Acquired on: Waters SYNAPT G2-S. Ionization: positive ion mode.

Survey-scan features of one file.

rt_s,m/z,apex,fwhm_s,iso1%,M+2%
733,181.129,2.8e2,13,-,-
735,867.623,5.1e2,15,-,-
735,252.171,3.7e2,10,-,-
735,917.731,3.2e2,13,-,-
735,357.255,3.1e2,19,-,-
737,255.242,3.5e2,15,-,-
737,477.379,3.2e2,29,-,-
737,767.570,3.2e2,19,-,-
737,149.139,2.9e2,44,-,-
739,642.543,5.5e2,29,-,-
739,773.566,5.2e2,21,-,-
739,794.679,5.1e2,19,-,-
739,801.589,3.9e2,19,-,-
742,643.580,5.4e2,21,-,-
742,228.214,3.4e2,9,-,-
744,482.387,5.4e2,40,-,-
744,811.588,3.8e2,23,-,-
746,853.648,5.8e2,23,-,-
746,279.244,4.9e2,40,-,-
746,505.410,4.4e2,15,-,-
746,719.568,4.3e2,17,-,-
746,552.528,4.3e2,21,-,-
746,811.633,4.1e2,15,-,-
746,591.374,3.9e2,19,-,-
746,802.601,3.5e2,13,-,-
746,733.557,3.4e2,8,-,-
746,217.114,3.3e2,17,-,-
746,331.239,3.0e2,9,-,-
746,795.609,2.9e2,25,-,-
748,663.484,5.3e2,13,-,-
748,867.609,4.6e2,11,-,-
748,546.423,4.3e2,25,-,-
748,616.528,3.2e2,17,-,-
748,718.556,3.1e2,15,-,-
748,757.561,2.8e2,21,-,-
750,839.324,6.0e2,44,-,-
750,245.237,3.3e2,27,-,-
750,701.555,3.3e2,9,-,-
752,884.708,5.2e2,32,-,-
752,368.354,5.1e2,35,-,-
752,840.676,4.9e2,11,-,-
752,283.236,4.7e2,13,-,-
752,601.549,3.9e2,31,-,-
752,900.737,3.0e2,11,-,-
752,608.549,2.9e2,25,-,-
756,621.575,5.0e2,27,-,-
756,441.340,4.4e2,15,-,-
756,592.532,4.3e2,23,-,-
756,961.756,4.0e2,15,-,-
756,468.396,3.1e2,19,-,-
756,96.966,3.0e2,19,-,-
758,580.565,5.8e2,15,-,-
758,689.532,5.7e2,36,-,-
758,809.631,5.6e2,19,-,-
758,734.547,5.5e2,23,-,-
758,675.547,4.8e2,27,-,-
758,135.123,4.2e2,31,-,-
758,967.713,4.0e2,19,-,-
760,927.671,5.3e2,17,-,-
760,797.652,5.0e2,30,-,-
760,458.295,4.0e2,38,-,-
760,813.616,3.6e2,13,-,-
762,735.554,5.5e2,27,-,-
762,917.714,5.4e2,50,-,-
762,720.573,5.2e2,15,-,-
762,944.770,4.7e2,14,-,-
762,273.233,4.6e2,9,-,-
762,937.722,4.0e2,17,-,-
762,732.576,3.6e2,23,-,-
762,749.544,3.4e2,17,-,-
764,171.156,5.1e2,31,-,-
764,915.710,4.9e2,21,-,-
764,729.524,4.7e2,40,-,-
767,631.484,5.5e2,37,-,-
767,607.499,5.1e2,12,-,-
767,719.553,5.0e2,21,-,-
767,883.640,4.4e2,25,-,-
769,126.966,5.8e2,42,-,-
769,228.279,5.7e2,20,-,-
769,117.965,5.3e2,18,-,-
769,326.229,5.0e2,23,-,-
769,439.396,4.8e2,28,-,-
769,786.624,4.6e2,9,-,-
769,826.612,4.3e2,23,-,-
769,629.575,4.1e2,44,-,-
769,747.575,3.9e2,14,-,-
769,751.554,3.8e2,31,-,-
769,672.556,3.8e2,23,-,-
769,806.691,3.5e2,21,-,-
769,823.587,3.1e2,18,-,-
771,777.599,5.3e2,17,-,-
771,962.753,4.5e2,18,-,-
771,114.108,4.3e2,18,-,-
771,731.611,4.0e2,25,-,-
771,453.377,3.8e2,14,-,-
771,735.534,3.7e2,14,-,-
773,713.548,5.5e2,27,-,-
773,165.998,5.4e2,27,-,-
773,831.617,4.9e2,18,-,-
773,703.523,4.8e2,36,-,-
